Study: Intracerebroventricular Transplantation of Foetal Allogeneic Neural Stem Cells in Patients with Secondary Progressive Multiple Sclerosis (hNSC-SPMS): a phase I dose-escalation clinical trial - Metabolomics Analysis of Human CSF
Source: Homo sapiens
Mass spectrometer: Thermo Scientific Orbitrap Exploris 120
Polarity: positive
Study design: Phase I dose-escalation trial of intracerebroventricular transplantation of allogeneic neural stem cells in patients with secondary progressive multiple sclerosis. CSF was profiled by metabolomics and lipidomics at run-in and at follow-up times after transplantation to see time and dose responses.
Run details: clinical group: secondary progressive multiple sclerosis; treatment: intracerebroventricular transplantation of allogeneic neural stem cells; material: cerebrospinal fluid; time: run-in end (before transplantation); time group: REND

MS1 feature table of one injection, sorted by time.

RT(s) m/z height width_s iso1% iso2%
112 73.0648 1.2e5 2 - -
112 169.1223 9.0e4 8 - -
112 121.9580 7.9e4 4 - -
112 102.0341 3.4e5 11 - -
112 287.8889 1.6e5 8 - -
112 862.4755 1.5e5 2 65 -
112 94.5024 1.3e5 9 - -
112 862.6016 1.0e5 4 83 -
112 101.5090 8.5e4 5 - -
112 155.0703 7.9e4 22 - -
112 108.5178 7.8e4 6 - -
112 115.9642 3.0e5 15 - -
112 156.9906 2.9e5 11 - -
112 485.1128 2.0e5 15 31 -
112 110.0602 1.4e5 1 - -
112 171.9847 1.1e5 7 - -
112 141.9834 1.1e5 8 - -
112 766.8688 1.1e5 4 108 -
112 157.9885 7.4e4 12 - -
112 299.1491 7.1e4 1 - -
112 318.8867 7.0e4 7 - -
112 183.0215 6.1e4 3 - -
112 256.2353 5.2e4 3 - -
113 149.1172 6.9e5 1 - -
113 111.9685 2.6e5 11 - -
113 405.2386 1.9e5 84 - -
113 330.1629 1.6e5 81 - -
113 328.9155 8.9e4 7 - -
113 837.7141 7.5e4 2 - -
113 411.0939 6.4e4 2 - -
113 283.1153 5.9e4 2 - -
113 112.5279 4.5e5 29 - -
113 441.2461 3.2e5 1 - -
113 102.5094 2.7e5 7 - -
113 194.1151 2.3e5 1 - -
113 256.2635 1.7e5 84 - -
113 959.5508 1.5e5 2 - -
113 520.1391 1.3e5 17 - -
113 172.1332 1.2e5 2 - -
113 114.9672 1.2e5 11 - -
